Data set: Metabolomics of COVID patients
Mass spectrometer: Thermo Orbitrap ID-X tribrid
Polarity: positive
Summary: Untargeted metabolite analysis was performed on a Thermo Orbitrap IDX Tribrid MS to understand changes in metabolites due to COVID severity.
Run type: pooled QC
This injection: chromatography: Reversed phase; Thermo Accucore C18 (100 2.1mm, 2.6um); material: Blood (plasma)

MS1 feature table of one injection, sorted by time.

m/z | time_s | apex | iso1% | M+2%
180.9874 | 56 | 3.2e5 | - | -
169.9859 | 56 | 3.2e5 | - | -
172.0944 | 56 | 3.1e5 | - | -
221.0422 | 56 | 2.8e5 | - | -
287.0142 | 56 | 2.7e5 | - | -
129.1387 | 56 | 2.3e5 | - | -
233.0009 | 56 | 2.2e5 | - | -
182.0788 | 56 | 2.0e5 | - | -
213.0749 | 56 | 1.9e5 | - | -
198.0528 | 56 | 1.8e5 | - | -
177.0247 | 56 | 1.7e5 | - | -
259.9649 | 56 | 1.7e5 | - | -
236.0409 | 56 | 1.7e5 | - | -
296.0662 | 56 | 1.6e5 | - | -
186.0737 | 56 | 1.6e5 | - | -
144.9921 | 57 | 1.8e6 | - | -
200.0685 | 57 | 1.7e6 | - | -
205.0244 | 57 | 1.5e6 | - | -
205.0683 | 57 | 1.2e6 | - | -
189.0469 | 57 | 1.0e6 | - | -
151.0478 | 57 | 9.2e5 | - | -
147.1128 | 57 | 7.6e5 | - | -
160.0345 | 57 | 5.8e5 | - | -
192.0244 | 57 | 5.7e5 | - | -
325.0556 | 57 | 5.3e5 | - | -
280.0923 | 57 | 4.4e5 | - | -
263.0850 | 57 | 4.4e5 | - | -
220.0669 | 57 | 4.0e5 | - | -
248.9990 | 57 | 3.8e5 | - | -
173.0421 | 57 | 3.4e5 | - | -
142.0475 | 57 | 3.3e5 | - | -
328.9988 | 57 | 3.1e5 | - | -
249.0457 | 57 | 2.9e5 | - | -
316.9864 | 57 | 2.3e5 | - | -
229.9804 | 57 | 2.3e5 | - | -
201.0371 | 57 | 2.2e5 | - | -
126.0526 | 57 | 2.1e5 | - | -
98.0587 | 57 | 1.8e5 | - | -
287.9390 | 57 | 1.6e5 | - | -
112.0372 | 57 | 1.6e5 | - | -
